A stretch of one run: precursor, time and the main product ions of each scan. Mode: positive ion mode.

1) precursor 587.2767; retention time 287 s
m/z Intensity
124.0741 1288
166.0858 1628
180.1023 3313
301.1544 2026
303.1685 1130
343.1661 9999
344.1696 2342
382.6817 1196
444.2208 1902
445.2318 2267
463.2078 1553
464.2141 2292
465.2158 1130
585.2625 1213

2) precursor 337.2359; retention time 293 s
m/z Intensity
140.0644 1022
165.0120 805
204.0345 1022
232.8565 836
239.0866 805
246.1284 836
246.9880 836
297.0998 836
306.1299 929
312.0077 929
319.1666 1827
324.9020 867
331.2256 836
337.2331 9999

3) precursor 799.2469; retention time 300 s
m/z Intensity
136.0067 1496
299.1335 1394
337.0872 3232
355.0952 4013
361.1185 1394
390.3840 1258
427.0186 1224
439.7233 1258
471.9916 1394
485.1539 1224
624.2227 2210
641.2295 9999
642.2326 5170
643.2386 1769

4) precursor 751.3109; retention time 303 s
m/z Intensity
214.1506 641
299.1360 2452
300.1410 641
363.0381 577
378.8320 609
437.1944 9999
438.1976 3318
439.1901 513
453.1769 625
461.1895 1843
462.1946 593
603.0523 529
634.7184 609
724.0585 529

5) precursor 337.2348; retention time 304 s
m/z Intensity
76.0195 1704
122.0601 1648
126.1410 2363
153.9837 1648
166.0840 1373
240.0525 2033
257.1055 1923
264.9670 1538
305.6689 1704
306.3600 1868
307.0789 1593
317.1082 2363
331.2182 2858
337.2392 9999

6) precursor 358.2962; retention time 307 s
m/z Intensity
78.0049 682
85.0286 3144
115.0403 682
134.0110 653
209.0053 623
246.9861 653
255.2125 890
286.8306 623
290.9724 594
314.8480 771
322.1316 771
334.8560 831
343.0690 1127
358.2987 9999

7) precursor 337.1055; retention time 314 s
m/z Intensity
109.1032 663
114.9155 743
124.0700 663
131.0831 663
143.0862 796
159.0455 663
175.1140 637
222.0525 1538
290.9138 637
312.1665 769
312.8966 663
329.1858 1194
334.9990 716
337.1046 9999

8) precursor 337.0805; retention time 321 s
m/z Intensity
85.1007 4091
109.1051 5302
133.0906 4242
180.0995 4091
208.9897 4242
229.1023 5000
272.0565 5151
283.9766 5151
292.8855 5755
300.1557 5000
316.8820 5302
330.1730 6057
335.0200 4242
335.2202 9999

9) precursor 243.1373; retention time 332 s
m/z Intensity
85.0271 696
88.0386 1532
99.9761 696
111.0631 668
148.0659 891
183.1072 668
186.9909 947
197.9973 668
217.9648 501
243.1355 9999

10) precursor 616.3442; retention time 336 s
m/z Intensity
188.0906 5624
244.9241 5000
265.9425 5087
269.9363 8481
285.9515 6786
287.9507 7319
313.2886 5444
415.9706 4196
455.9810 6518
475.9938 7944
532.2972 4284
587.2924 5356
598.3326 5356
616.3519 9999

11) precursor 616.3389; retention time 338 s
m/z Intensity
188.0920 3916
212.9148 2639
245.9410 4296
265.9426 3488
268.0573 2170
287.9399 1958
313.2757 8764
314.2814 2766
331.9542 3786
413.9843 3022
532.3005 9999
540.0114 2724
558.0130 3105
598.3367 6508

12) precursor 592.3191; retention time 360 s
m/z Intensity
180.1022 3042
273.1623 588
299.1385 2868
300.1425 607
301.1553 9999
302.1591 2090
303.1714 2785
304.1743 764
343.1639 1251
464.2212 405
466.2328 1041
467.2451 482
589.3029 1171
590.3065 532

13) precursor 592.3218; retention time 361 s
m/z Intensity
124.0771 484
180.1029 3838
299.1393 2043
300.1495 555
301.1567 9999
302.1591 2251
303.1718 3420
304.1736 528
343.1672 892
464.2178 463
466.2399 981
589.2573 416
589.3062 1866
590.3007 525

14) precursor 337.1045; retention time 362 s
m/z Intensity
94.0672 646
120.0741 539
141.0263 646
152.0702 539
212.0479 797
237.0613 560
243.0715 603
254.0802 754
290.1523 690
291.1198 582
296.1449 991
301.0818 884
333.8847 603
337.1076 9999

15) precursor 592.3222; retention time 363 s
m/z Intensity
180.1021 3825
273.1597 382
299.1400 2634
300.1513 439
301.1548 9999
302.1576 1654
303.1680 2160
304.1723 901
343.1650 1722
344.1735 405
466.2339 848
467.2367 473
589.3099 1083
590.3124 481

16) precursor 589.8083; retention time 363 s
m/z Intensity
180.1025 6205
225.1007 658
273.1620 1153
297.1253 706
299.1397 7607
300.1449 1648
301.1555 9999
302.1574 2661
303.1680 1983
343.1656 1489
464.2172 1517
465.2229 591
466.2361 1537
587.2856 624

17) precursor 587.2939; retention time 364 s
m/z Intensity
180.1031 3069
225.0991 609
271.1480 571
297.1225 451
299.1400 9999
300.1459 1473
301.1551 8695
302.1621 1450
303.1710 1546
343.1689 1010
464.2184 1673
465.2253 956
466.2316 837
587.2911 1369

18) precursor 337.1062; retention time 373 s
m/z Intensity
104.1068 596
116.0755 936
124.0750 851
189.0057 830
214.7933 958
227.1252 638
240.0450 681
240.1017 745
287.1403 787
308.8885 830
319.3228 681
323.1405 851
325.1881 1128
337.1037 9999

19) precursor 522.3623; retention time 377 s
m/z Intensity
104.1099 1114
184.0738 5654
201.0463 707
242.2906 788
267.2687 707
289.8741 897
339.2944 1711
341.3051 761
348.3836 761
369.3878 870
433.7621 734
465.7990 788
490.0413 924
522.3638 9999

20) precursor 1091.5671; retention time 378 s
m/z Intensity
138.0556 610
251.0941 629
295.1332 499
359.1299 518
397.1862 481
481.2086 610
517.0418 647
602.5996 629
802.4124 499
929.7868 721
946.1699 629
946.7219 499
1024.5210 554
1091.5643 9999

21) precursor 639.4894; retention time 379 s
m/z Intensity
321.2137 1581
322.2144 310
339.2211 9999
340.2242 1014
341.3101 406
343.2214 346
357.1867 423
357.2320 7904
358.2365 2439
375.2423 4216
376.2432 584
639.4888 9003

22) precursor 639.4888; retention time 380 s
m/z Intensity
277.0675 306
321.2106 2008
338.1055 366
339.2223 7031
340.2214 2204
357.2318 9999
358.2377 2016
363.0140 357
375.2424 3098
376.2352 502
639.4876 6508

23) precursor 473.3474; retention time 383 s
m/z Intensity
117.0930 594
179.1139 515
190.0255 693
282.0298 594
313.2152 713
344.2245 535
369.2570 515
408.2032 535
429.0739 574
429.2434 812
437.1032 554
451.0505 535
471.4073 673
473.3417 9999

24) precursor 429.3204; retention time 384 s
m/z Intensity
133.9682 738
144.0993 626
154.0640 828
184.9084 582
201.0134 760
255.1514 716
309.8250 806
310.2691 671
341.0628 604
348.0817 760
406.9966 626
426.3536 939
427.3695 1499
429.3186 9999

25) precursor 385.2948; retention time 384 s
m/z Intensity
86.0676 983
133.0992 1220
136.1206 1017
162.1364 847
173.1337 983
199.0250 1119
203.0952 983
257.1056 881
308.0177 1084
310.1636 915
350.1367 1526
355.1409 983
357.2280 915
385.2948 9999

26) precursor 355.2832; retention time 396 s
m/z Intensity
79.0008 804
102.0898 543
114.0246 522
136.0872 500
161.1370 609
184.0762 565
199.0182 674
214.0978 456
231.1053 891
237.1885 696
300.8667 565
331.3005 1283
345.1346 739
355.2855 9999

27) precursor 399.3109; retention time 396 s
m/z Intensity
85.0270 832
85.1007 554
195.1243 535
243.0035 554
317.1975 812
331.2238 495
336.0045 554
338.1934 535
349.9885 515
388.2616 574
397.2864 515
397.3138 535
397.3581 633
399.3098 9999

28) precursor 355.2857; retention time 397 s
m/z Intensity
93.0369 3748
135.0827 4790
145.1069 5204
212.8955 4790
231.0341 5832
266.9371 3332
305.1303 6041
311.0366 6455
313.2747 4374
313.9072 4790
331.3085 9999
335.2338 3748
340.3509 3539
353.2828 4374

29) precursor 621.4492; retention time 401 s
m/z Intensity
227.9236 899
245.9394 1566
247.9314 1535
287.9516 1443
289.9456 1944
331.9521 1034
393.9740 1938
413.9797 1058
415.9691 1027
477.9906 1755
540.0084 3271
558.0195 1835
619.4422 9999
621.4510 1278

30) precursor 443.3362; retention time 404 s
m/z Intensity
82.9445 230
102.0857 230
135.1167 290
146.0578 264
167.0404 264
182.9506 230
184.0759 230
189.0957 247
190.9593 213
337.2759 366
342.8618 256
375.7177 349
393.7253 324
443.3356 9999

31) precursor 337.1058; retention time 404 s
m/z Intensity
86.0293 795
95.0101 828
153.0631 828
156.0395 795
195.0562 1357
195.1087 1225
236.0263 762
236.2415 1059
244.0280 861
250.9430 662
272.0770 662
332.1910 695
335.2148 1027
337.1095 9999

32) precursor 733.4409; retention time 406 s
m/z Intensity
77.0201 823
184.0773 8046
259.0728 915
316.1039 1036
377.2715 1311
426.1839 1036
507.3120 823
571.3774 1158
594.6102 854
646.3862 915
650.9932 915
731.5649 1036
731.6121 1889
733.4391 9999

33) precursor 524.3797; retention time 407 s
m/z Intensity
104.1073 417
125.0006 1063
155.0125 517
184.0743 9999
185.0752 934
191.0953 503
258.9339 517
341.3130 1810
421.2700 646
506.3500 431
522.2614 575
522.3819 460
522.7664 546
524.3777 3794

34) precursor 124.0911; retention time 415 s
m/z Intensity
123.0378 438
123.0907 1138
124.0441 1050
124.0871 9999

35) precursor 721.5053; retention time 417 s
m/z Intensity
107.9643 653
146.9783 754
166.0926 904
184.0735 1835
226.9571 678
283.2039 678
312.1998 1055
313.2743 904
356.9281 754
394.0922 829
535.1734 678
702.4300 678
718.5629 904
721.5081 9999

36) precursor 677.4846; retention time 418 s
m/z Intensity
104.1071 1006
184.0729 2402
233.0790 1061
237.2305 866
326.3115 838
343.1412 893
424.7792 866
428.9108 1061
478.3236 1089
521.0645 1006
536.5583 1564
538.5216 2374
539.5291 1257
677.4862 9999

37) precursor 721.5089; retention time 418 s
m/z Intensity
184.0756 2225
298.3293 704
385.0298 732
419.2823 760
456.5012 958
515.7427 704
538.4563 788
581.8882 704
622.9791 732
639.3062 760
646.5244 1014
678.9729 929
719.5847 845
721.5090 9999

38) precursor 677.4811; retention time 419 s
m/z Intensity
142.0295 428
173.1148 487
184.0750 1196
209.0855 443
316.0202 443
320.6713 517
335.0139 473
379.0203 738
381.6887 547
431.2589 443
536.5378 443
538.5244 1226
539.5413 473
677.4819 9999

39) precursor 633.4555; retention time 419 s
m/z Intensity
107.0880 446
197.0454 576
216.9753 374
264.2753 374
312.9171 475
362.9350 388
367.1011 489
417.2435 648
472.4432 446
478.2405 475
583.2774 388
609.7374 489
630.4985 590
633.4553 9999

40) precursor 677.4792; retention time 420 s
m/z Intensity
104.1033 1231
167.1117 931
169.9886 901
172.0876 931
183.1095 781
184.0770 4565
237.9811 810
277.1124 991
317.0398 810
323.1680 931
339.2852 1141
466.2141 810
536.5448 841
677.4820 9999

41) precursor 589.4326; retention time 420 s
m/z Intensity
180.1062 1120
299.1427 3999
300.1443 493
301.1581 699
302.1656 720
343.1679 2600
343.2514 411
344.1690 514
426.3156 431
464.2224 1418
465.2201 1182
466.2346 473
587.2910 473
589.4321 9999

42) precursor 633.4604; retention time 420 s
m/z Intensity
85.0298 723
136.0744 470
264.2571 488
285.2419 470
365.1055 579
487.2816 543
494.0992 633
494.5022 506
495.4989 543
518.2405 524
545.9532 506
560.1260 506
630.7961 506
633.4557 9999

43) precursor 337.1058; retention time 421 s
m/z Intensity
83.0869 479
84.0791 514
109.0998 342
114.0937 565
151.1493 394
195.0919 462
241.0371 359
277.1808 411
282.1925 377
304.3041 445
321.2860 377
322.3175 411
335.2185 411
337.1062 9999

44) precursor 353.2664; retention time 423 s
m/z Intensity
99.0730 382
184.0735 509
192.9768 305
202.9351 369
208.9345 305
235.1287 318
254.1535 293
287.1960 598
310.3103 293
313.2914 598
331.2982 1069
343.2893 293
344.2945 369
353.2682 9999

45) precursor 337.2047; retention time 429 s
m/z Intensity
85.0276 2063
116.9638 3586
155.9886 2063
163.9757 3151
254.8144 2173
277.2703 4670
281.1028 3694
282.1784 2608
283.1312 4562
292.0905 3043
313.2014 3043
317.0405 3476
335.2610 3151
337.2041 9999

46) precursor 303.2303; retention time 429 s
m/z Intensity
113.1302 718
119.0847 603
137.1334 977
159.0123 718
163.0173 661
185.0392 747
219.0066 977
226.2740 1006
231.1449 948
243.1102 890
252.1278 920
271.1347 546
284.2697 661
303.2288 9999

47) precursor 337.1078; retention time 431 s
m/z Intensity
166.9959 605
170.9870 412
172.0356 460
189.0108 871
195.0717 774
231.0549 412
250.2513 533
337.1051 9999

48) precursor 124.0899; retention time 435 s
m/z Intensity
107.0622 709
124.0868 9999

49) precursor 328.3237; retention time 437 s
m/z Intensity
80.9191 685
85.0999 1771
122.9804 657
154.1194 800
174.9908 514
185.0124 514
231.1716 743
264.0445 685
297.1700 800
310.2742 714
310.3156 1771
311.2860 629
311.3178 1086
328.3251 9999

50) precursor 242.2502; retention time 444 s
m/z Intensity
83.0851 609
84.0806 1147
85.1033 1359
97.1023 421
110.0976 796
111.0951 492
119.9578 375
123.1179 421
242.2485 9999

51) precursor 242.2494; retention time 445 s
m/z Intensity
97.1025 702
123.1201 486
242.2509 9999

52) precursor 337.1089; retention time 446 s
m/z Intensity
121.0999 915
142.9006 603
181.0202 603
184.0628 424
219.2123 580
228.1625 580
237.2307 446
241.0977 826
291.0265 580
308.9064 692
313.2132 446
331.2195 893
335.3042 648
337.1064 9999

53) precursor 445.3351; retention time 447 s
m/z Intensity
95.0855 596
111.1186 1088
145.0205 829
161.1053 622
177.0260 570
177.0559 9999
195.0653 1683
317.1218 829
325.1977 1062
331.2134 596
376.3204 570
413.3436 622
439.8397 622
443.3020 648

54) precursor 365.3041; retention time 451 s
m/z Intensity
95.0854 813
112.0478 903
153.9936 1054
189.0665 783
193.0400 572
232.0192 482
347.1363 542
362.7727 783
363.3720 843
365.3088 9999

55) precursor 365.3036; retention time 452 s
m/z Intensity
99.0734 788
113.0974 625
136.0712 571
141.9787 516
158.9630 543
170.1988 516
175.1510 625
194.9856 571
240.8365 1114
257.1180 815
296.1519 652
363.1765 842
363.3018 2038
365.3009 9999

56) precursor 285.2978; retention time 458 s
m/z Intensity
88.0796 2165
100.1206 2015
116.1084 2688
167.1396 1493
171.1372 1866
186.1036 1493
196.1802 1866
208.1035 1866
226.0802 1791
243.8813 2089
262.7258 2463
265.2467 2538
269.2846 1568
285.2972 9999

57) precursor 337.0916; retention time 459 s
m/z Intensity
89.0563 5313
114.0890 5940
200.9545 5940
240.1203 6563
251.1551 7499
263.0307 9999
278.1474 6876
296.3000 5626
297.8998 7499
300.1864 5000
319.0216 6249
319.3058 5626
320.0954 7499

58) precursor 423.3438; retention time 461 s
m/z Intensity
97.0986 482
123.1102 562
151.0631 823
180.1029 482
215.1892 442
230.8820 462
285.1546 462
328.8220 602
334.3083 462
352.9049 442
365.0906 442
385.2507 502
390.2368 602
423.3438 9999

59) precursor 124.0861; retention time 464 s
m/z Intensity
123.0717 878
123.0913 1256
123.9670 499
123.9845 310
124.0380 275
124.0871 9999

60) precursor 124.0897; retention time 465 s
m/z Intensity
123.0943 1455
124.0384 533
124.0869 9999

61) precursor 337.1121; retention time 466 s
m/z Intensity
80.9497 5972
107.9660 3880
135.1104 2538
136.0565 3880
154.0226 3133
161.0359 2687
184.8861 3432
252.8562 2836
281.8770 2538
297.0657 3282
308.7483 4179
317.2979 5223
333.8243 2687
335.3067 9999

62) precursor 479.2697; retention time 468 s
m/z Intensity
107.0845 798
126.0218 764
191.1000 798
201.0471 833
219.0126 1077
289.1004 1319
308.3332 1841
342.3044 868
348.7741 798
349.3715 903
396.1086 1180
402.3492 1111
431.8744 1042
479.2700 9999

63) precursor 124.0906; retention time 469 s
m/z Intensity
79.0540 407
83.0574 581
115.9645 485
116.9715 310
124.0868 9999

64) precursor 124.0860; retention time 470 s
m/z Intensity
116.9654 456
124.0860 9999

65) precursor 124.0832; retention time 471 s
m/z Intensity
83.0605 262
107.0586 192
124.0862 9999

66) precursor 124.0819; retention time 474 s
m/z Intensity
107.0415 8331
115.9695 9999

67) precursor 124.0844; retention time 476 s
m/z Intensity
123.0705 373
123.0897 1537
124.0587 821
124.0873 9999

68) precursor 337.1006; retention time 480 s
m/z Intensity
80.9472 595
137.1078 507
170.0124 529
184.8966 529
217.1118 573
266.2572 463
268.3056 947
298.2769 859
306.3026 418
310.8615 705
317.2925 485
321.3216 573
335.3036 991
337.1037 9999

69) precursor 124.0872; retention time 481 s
m/z Intensity
83.0606 456
116.9690 559
124.0847 9999

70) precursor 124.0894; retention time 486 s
m/z Intensity
83.0579 385
84.0561 283
124.0856 9999

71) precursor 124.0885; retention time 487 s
m/z Intensity
79.0541 337
124.0861 9999

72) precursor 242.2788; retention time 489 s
m/z Intensity
85.1008 783
163.1113 572
204.8910 723
236.1729 512
237.0088 813
242.2826 9999

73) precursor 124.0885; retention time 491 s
m/z Intensity
83.0629 417
92.9395 379
97.0728 328
115.9618 417
124.0870 9999

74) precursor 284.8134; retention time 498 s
m/z Intensity
84.0793 3131
95.0865 2525
116.9718 9999
145.0260 2223
204.8791 3131
215.1756 2525
224.0780 2828
228.8940 2828
242.2751 2525
258.8834 2626
261.8949 8987
266.2845 6261
281.8999 4746
283.1934 2525

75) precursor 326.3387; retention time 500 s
m/z Intensity
90.9760 628
158.9536 578
183.0950 829
216.8867 578
217.8732 653
222.8595 603
239.8831 553
251.9043 578
281.9001 980
284.2930 9999
285.2435 954
285.3025 1382
286.3067 1080
302.8230 628

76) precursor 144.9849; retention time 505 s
m/z Intensity
118.9670 562
121.9646 9999
122.9721 764
129.9682 427
131.9599 2898
133.8708 382

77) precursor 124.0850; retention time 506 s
m/z Intensity
83.0570 145
95.0469 90
116.9708 152
124.0862 9999

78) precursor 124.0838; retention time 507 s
m/z Intensity
84.0435 393
115.9675 145
124.0860 9999

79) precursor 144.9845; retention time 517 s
m/z Intensity
85.0389 344
118.9655 471
121.9657 9999
122.9709 522
123.9664 1274
131.9618 1427
144.9815 1809

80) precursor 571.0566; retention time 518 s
m/z Intensity
80.9507 1319
102.0901 891
167.0395 1056
252.8811 990
270.7221 1155
300.2888 1518
440.6804 1319
504.7713 924
507.4484 1420
553.9737 957
567.5582 924
568.2024 891
569.4280 1122
571.0526 9999

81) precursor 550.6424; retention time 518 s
m/z Intensity
137.9663 1256
182.9201 1156
205.9691 1256
281.0540 1256
282.2768 1306
296.2619 1156
296.3311 1608
298.3465 9999
337.8451 1306
385.7421 1256
453.1801 1658
481.4195 1156
503.2615 1457
548.5073 1357

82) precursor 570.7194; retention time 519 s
m/z Intensity
80.9467 4362
82.0333 5456
184.8935 4362
191.1824 4362
224.0660 3819
232.1108 4727
248.1706 9999
300.2958 7638
323.1309 4546
377.1838 4181
407.4527 6909
526.3030 4181
549.3724 6547
568.5643 9632

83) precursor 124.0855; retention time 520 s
m/z Intensity
83.0596 255
115.9683 79
124.0864 9999

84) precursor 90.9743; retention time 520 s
m/z Intensity
88.0043 9999
89.0049 2536

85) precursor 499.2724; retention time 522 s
m/z Intensity
90.9764 1293
145.0374 899
158.9667 1321
226.9510 1095
239.0540 1545
284.8107 1629
285.3067 871
286.8070 1095
337.1683 2697
359.1595 1236
407.7431 899
496.8268 983
497.3876 927
499.2782 9999

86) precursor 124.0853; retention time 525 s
m/z Intensity
83.0608 302
97.0619 72
98.0933 86
109.0205 69
115.9630 138
116.9762 86
124.0863 9999

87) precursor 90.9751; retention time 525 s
m/z Intensity
88.0042 9999
88.5053 4025

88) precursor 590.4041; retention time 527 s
m/z Intensity
184.8884 691
264.2765 804
299.1414 627
301.1561 900
318.8772 948
337.2759 659
343.1657 2766
344.1733 981
352.9227 627
464.2229 659
576.5644 981
587.5471 9999
588.5506 5917
590.4008 7782

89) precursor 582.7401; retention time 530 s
m/z Intensity
81.0301 5253
81.0715 3535
101.0953 4243
175.1359 9999
186.1218 3535
203.1292 3132
215.1461 5556
273.1795 5756
280.2632 7172
299.1372 3838
302.1813 3435
426.1871 3535
442.9378 3737
445.7270 3332

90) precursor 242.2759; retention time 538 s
m/z Intensity
85.0886 4069
85.1009 9999
107.9718 6102
110.0782 3729
158.9665 3221
162.9113 5593
183.0939 3899
200.1208 5424

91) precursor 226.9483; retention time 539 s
m/z Intensity
90.9753 9999
117.9735 743
119.9759 619
127.9781 619
157.0760 805
158.9383 805
158.9636 4304
161.9552 743
161.9747 1053
171.0598 526
184.9834 681
193.1551 991
195.9689 712
226.9502 650

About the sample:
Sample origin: Homo sapiens
Mass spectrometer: impact
This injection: clinical group: healthy; material: feces; method: C18 reverse phase, ESI positive, Maxis Impact HD; extract: ethanol-water (9:1); time: day 18
Data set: Malawi Legume Study
